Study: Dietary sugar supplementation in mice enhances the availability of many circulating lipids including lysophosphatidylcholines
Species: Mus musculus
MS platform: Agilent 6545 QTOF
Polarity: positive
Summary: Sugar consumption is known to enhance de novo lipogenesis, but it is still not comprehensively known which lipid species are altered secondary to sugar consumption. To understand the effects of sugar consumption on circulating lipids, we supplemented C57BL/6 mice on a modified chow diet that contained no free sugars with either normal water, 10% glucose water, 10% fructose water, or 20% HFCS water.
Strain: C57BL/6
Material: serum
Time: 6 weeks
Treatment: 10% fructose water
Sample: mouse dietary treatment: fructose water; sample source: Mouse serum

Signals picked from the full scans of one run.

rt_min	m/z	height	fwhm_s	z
5.25	282.3	5.2e3	15	-
5.27	281.2	3.1e3	10	-
5.38	522.4	2.7e5	8	1
5.54	282.3	5.6e3	5	-
5.72	282.3	6.0e3	7	-
5.72	482.4	2.5e3	14	1
5.72	526.4	2.5e3	27	-
5.99	356.4	3.0e3	14	-
6.23	336.3	6.5e3	10	1
6.40	590.3	4.3e3	7	1
6.40	433.2	3.0e3	7	1
6.41	576.3	6.2e3	7	1
6.52	439.4	4.4e3	10	1
6.53	352.3	6.5e3	11	1
6.71	524.4	7.8e3	8	1
6.81	282.3	7.2e3	64	-
7.21	524.4	6.6e4	7	1
7.45	681.3	1.2e4	8	-
7.45	654.3	2.6e5	7	1
7.45	724.4	1.3e5	7	1
7.45	637.3	1.1e5	7	1
7.45	738.4	6.2e4	5	1
7.45	752.4	2.8e3	7	1
7.46	659.3	2.1e4	8	1
7.47	682.3	4.1e3	8	1
7.48	675.3	3.7e3	8	1
7.54	234.2	8.3e3	6	1
7.55	482.3	4.8e3	7	1
7.69	256.3	3.7e3	9	-
7.98	440.4	1.4e4	2	-
8.03	440.4	2.3e4	3	1
8.08	441.4	2.9e3	6	-
8.09	354.3	3.8e3	7	1
8.09	336.3	2.6e3	6	1
8.86	430.4	3.2e3	6	1
8.86	248.2	2.6e3	8	1
8.95	473.4	3.3e3	7	1
9.47	408.3	3.4e3	6	1
9.49	473.4	5.8e3	7	1
9.82	724.4	2.5e3	6	1
